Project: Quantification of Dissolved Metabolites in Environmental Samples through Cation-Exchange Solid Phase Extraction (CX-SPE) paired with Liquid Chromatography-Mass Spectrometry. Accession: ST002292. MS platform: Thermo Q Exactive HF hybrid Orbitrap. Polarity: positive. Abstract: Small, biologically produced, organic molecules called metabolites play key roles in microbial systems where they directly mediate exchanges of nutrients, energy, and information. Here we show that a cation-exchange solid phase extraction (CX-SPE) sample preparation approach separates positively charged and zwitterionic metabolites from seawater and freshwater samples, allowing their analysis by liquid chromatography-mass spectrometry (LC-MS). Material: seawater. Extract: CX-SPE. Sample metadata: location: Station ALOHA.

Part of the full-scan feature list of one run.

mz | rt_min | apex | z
280.170 | 4.77 | 2.5e4 | -
95.050 | 4.77 | 2.5e4 | -
112.040 | 4.77 | 2.3e4 | -
175.098 | 4.77 | 2.2e4 | -
167.154 | 4.77 | 2.2e4 | -
410.183 | 4.77 | 2.1e4 | -
219.113 | 4.77 | 2.1e4 | -
234.185 | 4.77 | 2.0e4 | -
227.344 | 4.77 | 1.8e4 | -
358.234 | 4.77 | 1.8e4 | -
273.976 | 4.79 | 3.2e4 | -
398.125 | 4.79 | 3.1e4 | -
358.163 | 4.79 | 2.9e4 | -
131.163 | 4.79 | 2.8e4 | -
158.118 | 4.79 | 2.6e4 | -
391.190 | 4.79 | 2.5e4 | -
484.177 | 4.79 | 2.5e4 | -
167.118 | 4.79 | 2.3e4 | -
283.165 | 4.79 | 1.7e4 | -
140.071 | 4.80 | 1.2e5 | -
126.078 | 4.80 | 3.0e4 | -
144.927 | 4.80 | 2.3e4 | -
154.050 | 4.82 | 1.9e4 | -
244.118 | 4.82 | 1.7e4 | -
164.118 | 4.83 | 1.7e4 | -
141.102 | 4.87 | 2.2e4 | -
91.095 | 4.88 | 3.1e4 | -
105.045 | 4.90 | 1.2e5 | -
134.118 | 4.90 | 3.1e4 | -
149.060 | 4.90 | 1.9e4 | -
138.055 | 4.90 | 1.8e4 | -
216.033 | 4.91 | 3.0e4 | -
279.159 | 4.91 | 2.8e4 | -
104.107 | 4.91 | 2.7e4 | -
245.150 | 4.91 | 2.1e4 | -
61.062 | 4.91 | 2.1e4 | -
119.086 | 4.91 | 1.8e4 | -
234.185 | 4.91 | 1.8e4 | -
186.222 | 4.93 | 4.4e4 | -
139.988 | 4.93 | 3.8e4 | -
120.056 | 4.93 | 3.6e4 | -
134.097 | 4.93 | 3.2e4 | -
158.097 | 4.93 | 2.7e4 | -
108.045 | 4.93 | 2.1e4 | -
121.076 | 4.93 | 2.0e4 | -
217.107 | 4.93 | 1.8e4 | -
105.074 | 4.93 | 1.7e4 | -
96.056 | 4.94 | 7.0e4 | -
89.071 | 4.94 | 7.0e4 | -
106.066 | 4.94 | 2.9e4 | -
164.107 | 4.94 | 2.6e4 | -
226.211 | 4.94 | 1.9e4 | -
220.169 | 4.94 | 1.9e4 | -
182.118 | 4.94 | 1.8e4 | -
197.128 | 4.94 | 1.7e4 | -
70.041 | 4.96 | 2.6e4 | -
217.089 | 4.96 | 1.8e4 | -
170.118 | 4.97 | 2.3e4 | -
244.264 | 4.97 | 2.3e4 | -
105.070 | 4.97 | 2.2e4 | -
237.123 | 4.97 | 2.0e4 | -
708.512 | 4.97 | 1.9e4 | -
122.060 | 4.99 | 5.0e4 | -
298.176 | 4.99 | 3.3e4 | -
144.081 | 4.99 | 2.8e4 | -
274.093 | 4.99 | 2.8e4 | -
84.081 | 5.01 | 3.1e4 | -
224.128 | 5.01 | 2.1e4 | -
114.067 | 5.01 | 2.0e4 | -
111.081 | 5.01 | 1.8e4 | -
152.118 | 5.01 | 1.8e4 | -
210.058 | 5.02 | 2.7e4 | -
126.055 | 5.02 | 2.2e4 | -
94.053 | 5.02 | 2.0e4 | -
150.128 | 5.02 | 1.8e4 | -
137.107 | 5.04 | 3.5e4 | -
121.029 | 5.04 | 2.5e4 | -
185.092 | 5.04 | 2.3e4 | -
151.033 | 5.04 | 1.8e4 | -
258.243 | 5.04 | 1.8e4 | -
163.087 | 5.05 | 2.6e4 | -
195.076 | 5.05 | 2.3e4 | -
91.042 | 5.05 | 2.2e4 | -
245.026 | 5.05 | 2.0e4 | -
141.047 | 5.07 | 6.7e4 | -
404.078 | 5.07 | 2.5e4 | -
297.192 | 5.07 | 2.5e4 | -
261.160 | 5.07 | 2.3e4 | -
210.185 | 5.07 | 2.1e4 | -
246.134 | 5.08 | 3.6e4 | -
212.898 | 5.08 | 3.2e4 | -
371.229 | 5.08 | 2.8e4 | -
208.170 | 5.08 | 2.6e4 | -
316.175 | 5.08 | 2.6e4 | -
328.202 | 5.08 | 2.5e4 | -
288.207 | 5.08 | 2.4e4 | -
337.184 | 5.08 | 2.3e4 | -
286.201 | 5.08 | 2.3e4 | -
132.040 | 5.08 | 1.8e4 | -
84.045 | 5.10 | 3.2e4 | -
487.654 | 5.11 | 3.8e4 | -
108.081 | 5.11 | 2.1e4 | -
192.102 | 5.11 | 2.1e4 | -
102.067 | 5.11 | 2.1e4 | -
283.165 | 5.11 | 2.0e4 | -
398.994 | 5.11 | 1.8e4 | -
398.265 | 5.11 | 1.8e4 | -
144.077 | 5.13 | 4.5e4 | -
108.056 | 5.13 | 2.2e4 | -
382.201 | 5.13 | 2.1e4 | -
170.081 | 5.15 | 3.7e4 | -
67.030 | 5.15 | 2.5e4 | -
700.098 | 5.18 | 3.0e4 | -
318.300 | 5.18 | 2.4e4 | -
105.070 | 5.18 | 1.9e4 | -
258.169 | 5.18 | 1.9e4 | -
678.996 | 5.19 | 6.1e4 | -
118.117 | 5.19 | 4.0e4 | -
154.086 | 5.19 | 2.2e4 | -
144.102 | 5.19 | 2.1e4 | -
308.197 | 5.21 | 2.6e4 | -
273.147 | 5.21 | 2.2e4 | -
146.081 | 5.22 | 5.5e4 | -
323.175 | 5.22 | 4.1e4 | -
680.995 | 5.22 | 3.1e4 | -
382.109 | 5.22 | 2.3e4 | -
88.022 | 5.22 | 2.0e4 | -
173.092 | 5.24 | 2.2e4 | -
207.124 | 5.24 | 2.0e4 | -
244.118 | 5.24 | 2.0e4 | -
167.118 | 5.24 | 1.9e4 | -
663.453 | 5.24 | 1.9e4 | -
212.164 | 5.24 | 1.8e4 | -
484.057 | 5.24 | 1.7e4 | -
86.097 | 5.24 | 1.7e4 | -
137.082 | 5.24 | 1.7e4 | -
265.004 | 5.25 | 1.6e5 | -
530.143 | 5.25 | 1.5e5 | 1
268.014 | 5.25 | 1.2e5 | -
404.032 | 5.25 | 1.2e5 | -
615.120 | 5.25 | 7.4e4 | -
192.944 | 5.25 | 7.1e4 | -
489.010 | 5.25 | 4.5e4 | -
148.993 | 5.25 | 3.9e4 | -
371.327 | 5.25 | 2.9e4 | -
280.170 | 5.25 | 2.9e4 | -
115.051 | 5.25 | 2.9e4 | -
335.029 | 5.25 | 2.7e4 | -
420.006 | 5.25 | 2.7e4 | -
252.123 | 5.25 | 2.3e4 | -
227.337 | 5.25 | 2.0e4 | -
227.183 | 5.25 | 1.9e4 | -
591.403 | 5.25 | 1.9e4 | -
392.192 | 5.25 | 1.8e4 | -
127.062 | 5.25 | 1.7e4 | -
256.263 | 5.25 | 1.7e4 | -
189.019 | 5.25 | 1.7e4 | -
277.199 | 5.27 | 4.5e4 | -
123.941 | 5.27 | 3.4e4 | -
277.922 | 5.27 | 3.3e4 | -
358.234 | 5.27 | 3.1e4 | -
134.090 | 5.27 | 3.0e4 | -
314.180 | 5.27 | 3.0e4 | -
381.238 | 5.27 | 2.9e4 | -
154.050 | 5.27 | 2.8e4 | -
261.160 | 5.27 | 2.3e4 | -
172.097 | 5.27 | 2.3e4 | -
143.118 | 5.27 | 2.3e4 | -
741.230 | 5.27 | 2.2e4 | -
209.129 | 5.27 | 2.2e4 | -
370.186 | 5.27 | 1.8e4 | -
191.081 | 5.28 | 2.7e4 | -
126.078 | 5.28 | 2.6e4 | -
286.201 | 5.28 | 2.3e4 | -
274.111 | 5.28 | 2.3e4 | -
186.087 | 5.28 | 1.8e4 | -
150.091 | 5.28 | 1.8e4 | -
120.066 | 5.30 | 2.7e4 | -
131.082 | 5.30 | 2.2e4 | -
224.128 | 5.30 | 2.0e4 | -
105.074 | 5.30 | 1.7e4 | -
135.097 | 5.31 | 1.1e5 | -
103.087 | 5.31 | 8.8e4 | -
181.102 | 5.31 | 6.4e4 | -
127.050 | 5.31 | 6.0e4 | -
355.102 | 5.31 | 2.1e4 | -
132.056 | 5.31 | 2.0e4 | -
220.169 | 5.31 | 1.7e4 | -
415.212 | 5.33 | 5.9e4 | -
175.140 | 5.35 | 2.1e4 | -
149.117 | 5.35 | 2.1e4 | -
167.045 | 5.35 | 2.0e4 | -
103.055 | 5.36 | 3.1e4 | -
224.100 | 5.38 | 2.4e4 | -
192.123 | 5.38 | 2.3e4 | -
464.993 | 5.38 | 1.7e4 | -
292.014 | 5.39 | 4.9e4 | -
366.211 | 5.39 | 2.5e4 | -
182.045 | 5.39 | 2.4e4 | -
78.956 | 5.39 | 2.2e4 | -
136.103 | 5.39 | 2.1e4 | -
399.347 | 5.39 | 1.8e4 | -
182.118 | 5.41 | 2.1e4 | -
245.079 | 5.41 | 1.9e4 | -
358.234 | 5.41 | 1.7e4 | -
128.131 | 5.42 | 1.6e5 | -
257.152 | 5.42 | 9.7e4 | -
151.092 | 5.42 | 3.2e4 | -
163.108 | 5.42 | 2.8e4 | -
247.166 | 5.42 | 2.4e4 | -
187.119 | 5.42 | 2.3e4 | -
234.185 | 5.42 | 1.9e4 | -
95.050 | 5.42 | 1.9e4 | -
439.211 | 5.42 | 1.9e4 | -
227.333 | 5.42 | 1.8e4 | -
127.125 | 5.44 | 4.1e4 | -
110.080 | 5.44 | 2.6e4 | -
108.081 | 5.44 | 2.3e4 | -
505.120 | 5.44 | 2.3e4 | -
163.087 | 5.44 | 2.0e4 | -
288.144 | 5.44 | 2.0e4 | -
397.398 | 5.44 | 1.9e4 | -
100.040 | 5.46 | 3.3e4 | -
173.130 | 5.46 | 2.4e4 | -
372.961 | 5.46 | 2.3e4 | -
141.102 | 5.46 | 2.0e4 | -
226.211 | 5.46 | 1.9e4 | -
255.207 | 5.47 | 2.0e4 | -
392.192 | 5.47 | 1.8e4 | -
245.150 | 5.47 | 1.7e4 | -
114.067 | 5.50 | 8.8e4 | -
258.169 | 5.50 | 1.9e4 | -
113.060 | 5.52 | 2.4e4 | -
337.184 | 5.52 | 2.2e4 | -
258.243 | 5.52 | 2.1e4 | -
302.223 | 5.52 | 2.0e4 | -
340.123 | 5.53 | 2.6e4 | -
224.092 | 5.53 | 1.8e4 | -
177.113 | 5.57 | 2.1e4 | -
657.256 | 5.57 | 2.1e4 | -
196.097 | 5.57 | 2.0e4 | -
663.454 | 5.57 | 1.8e4 | -
167.118 | 5.57 | 1.7e4 | -
257.151 | 5.58 | 9.8e4 | -
134.071 | 5.58 | 2.6e4 | -
170.129 | 5.58 | 1.8e4 | -
105.045 | 5.60 | 1.2e5 | -
217.107 | 5.60 | 2.6e4 | -
461.139 | 5.60 | 2.5e4 | -
109.102 | 5.60 | 2.3e4 | -
252.137 | 5.60 | 2.2e4 | -
94.053 | 5.60 | 2.1e4 | -
344.228 | 5.60 | 2.0e4 | -
153.077 | 5.60 | 1.9e4 | -
173.071 | 5.60 | 1.7e4 | -
297.049 | 5.61 | 2.4e4 | -
164.118 | 5.61 | 2.2e4 | -
358.234 | 5.61 | 2.1e4 | -
406.204 | 5.61 | 1.9e4 | -
118.069 | 5.61 | 1.9e4 | -
331.186 | 5.61 | 1.8e4 | -
117.066 | 5.63 | 3.2e4 | -
251.055 | 5.63 | 2.4e4 | -
372.961 | 5.63 | 2.0e4 | -
167.045 | 5.63 | 2.0e4 | -
194.129 | 5.63 | 2.0e4 | -
383.134 | 5.63 | 2.0e4 | -
410.374 | 5.63 | 2.0e4 | -
151.033 | 5.63 | 1.9e4 | -
220.169 | 5.63 | 1.8e4 | -
240.123 | 5.63 | 1.7e4 | -
244.118 | 5.64 | 2.4e4 | -
244.264 | 5.64 | 2.2e4 | -
506.040 | 5.66 | 1.7e4 | -
152.107 | 5.66 | 1.6e4 | -
79.042 | 5.67 | 3.1e4 | -
436.342 | 5.67 | 2.0e4 | -
198.185 | 5.69 | 2.8e4 | -
123.081 | 5.69 | 2.7e4 | -
61.062 | 5.69 | 2.3e4 | -
176.118 | 5.69 | 2.0e4 | -
283.165 | 5.69 | 1.9e4 | -
289.176 | 5.69 | 1.7e4 | -
105.045 | 5.71 | 1.0e5 | -
163.123 | 5.71 | 2.3e4 | -
391.190 | 5.71 | 2.3e4 | -
178.986 | 5.72 | 2.2e4 | -
82.053 | 5.72 | 1.9e4 | -
393.291 | 5.72 | 1.8e4 | -
590.064 | 5.72 | 1.8e4 | -
170.097 | 5.72 | 1.8e4 | -
130.123 | 5.74 | 8.0e4 | -
261.160 | 5.74 | 2.9e4 | -
225.123 | 5.74 | 2.4e4 | -
385.197 | 5.74 | 2.1e4 | -
288.290 | 5.75 | 4.8e4 | -
474.145 | 5.75 | 3.2e4 | -
399.347 | 5.75 | 2.9e4 | -
216.124 | 5.75 | 2.3e4 | -
108.056 | 5.75 | 2.2e4 | -
444.168 | 5.75 | 1.9e4 | -
292.036 | 5.77 | 8.8e4 | -
132.066 | 5.77 | 3.4e4 | -
229.199 | 5.77 | 3.0e4 | -
366.211 | 5.77 | 2.7e4 | -
136.051 | 5.77 | 1.9e4 | -
224.100 | 5.78 | 3.1e4 | -
467.147 | 5.78 | 3.1e4 | -
314.179 | 5.78 | 2.5e4 | -
209.013 | 5.78 | 2.3e4 | -
247.166 | 5.78 | 2.0e4 | -
119.069 | 5.80 | 6.2e4 | -
294.032 | 5.80 | 3.4e4 | -
421.233 | 5.80 | 3.3e4 | -
280.170 | 5.80 | 2.9e4 | -
208.097 | 5.80 | 2.1e4 | -
102.067 | 5.80 | 2.0e4 | -
370.186 | 5.80 | 2.0e4 | -
304.176 | 5.80 | 1.9e4 | -
115.095 | 5.80 | 1.7e4 | -
532.440 | 5.81 | 4.4e4 | -
457.068 | 5.81 | 3.6e4 | -
536.165 | 5.81 | 3.0e4 | -
208.170 | 5.81 | 2.7e4 | -
216.095 | 5.81 | 2.6e4 | -
286.202 | 5.81 | 2.6e4 | -
302.222 | 5.81 | 2.6e4 | -
144.927 | 5.81 | 2.2e4 | -
275.104 | 5.81 | 2.2e4 | -
126.077 | 5.81 | 2.2e4 | -
96.058 | 5.83 | 2.5e4 | -
113.084 | 5.83 | 2.4e4 | -
78.034 | 5.84 | 4.9e4 | -
245.981 | 5.84 | 4.7e4 | -
401.248 | 5.84 | 4.7e4 | -
353.207 | 5.84 | 4.5e4 | -
144.087 | 5.84 | 3.2e4 | -
143.154 | 5.84 | 3.1e4 | -
340.123 | 5.84 | 2.6e4 | -
381.239 | 5.84 | 2.1e4 | -
297.049 | 5.84 | 2.0e4 | -
257.152 | 5.86 | 1.1e5 | -
257.165 | 5.86 | 6.8e4 | -
179.035 | 5.86 | 3.3e4 | -
195.088 | 5.86 | 3.3e4 | -
152.107 | 5.86 | 2.7e4 | -
167.093 | 5.86 | 2.6e4 | -
194.997 | 5.86 | 1.9e4 | -
145.986 | 5.88 | 2.7e4 | -
399.972 | 5.88 | 2.6e4 | -
512.504 | 5.88 | 2.3e4 | -
210.043 | 5.89 | 3.9e4 | -
445.667 | 5.89 | 3.7e4 | -
97.051 | 5.89 | 2.2e4 | -
370.234 | 5.89 | 2.2e4 | -
105.045 | 5.91 | 1.5e5 | -
150.103 | 5.91 | 4.6e4 | -
155.087 | 5.91 | 3.3e4 | -
297.160 | 5.91 | 3.2e4 | -
372.961 | 5.91 | 2.9e4 | -
109.101 | 5.91 | 2.1e4 | -
80.050 | 5.92 | 9.1e4 | -
407.051 | 5.92 | 4.7e4 | -
146.118 | 5.92 | 4.4e4 | -
403.234 | 5.92 | 4.4e4 | -
294.952 | 5.92 | 4.1e4 | -
313.143 | 5.92 | 3.5e4 | -
141.113 | 5.92 | 2.9e4 | -
113.079 | 5.92 | 2.8e4 | -
100.087 | 5.92 | 2.7e4 | -
139.061 | 5.92 | 2.5e4 | -
420.121 | 5.94 | 1.1e5 | -
302.244 | 5.94 | 6.1e4 | -
294.134 | 5.94 | 3.3e4 | -
277.155 | 5.94 | 3.1e4 | -
251.055 | 5.94 | 2.6e4 | -
439.211 | 5.94 | 2.4e4 | -
132.102 | 5.95 | 1.2e5 | -
388.197 | 5.95 | 2.0e4 | -
144.081 | 5.97 | 5.7e4 | -
166.050 | 5.97 | 3.2e4 | -
79.042 | 5.98 | 4.7e4 | -
154.098 | 5.98 | 3.3e4 | -
67.030 | 5.98 | 1.8e4 | -
474.268 | 6.00 | 5.4e4 | -
124.076 | 6.00 | 4.9e4 | -
99.094 | 6.00 | 4.3e4 | -
91.042 | 6.00 | 4.2e4 | -
179.035 | 6.00 | 3.5e4 | -
178.058 | 6.00 | 2.7e4 | -
117.103 | 6.00 | 2.4e4 | -
257.150 | 6.01 | 1.1e5 | -
140.640 | 6.01 | 1.1e5 | -
141.509 | 6.01 | 9.5e4 | -
96.077 | 6.01 | 6.9e4 | -
449.338 | 6.01 | 5.3e4 | -
211.297 | 6.01 | 3.5e4 | -
411.260 | 6.01 | 3.3e4 | -
142.520 | 6.01 | 3.1e4 | -
93.034 | 6.01 | 3.0e4 | -
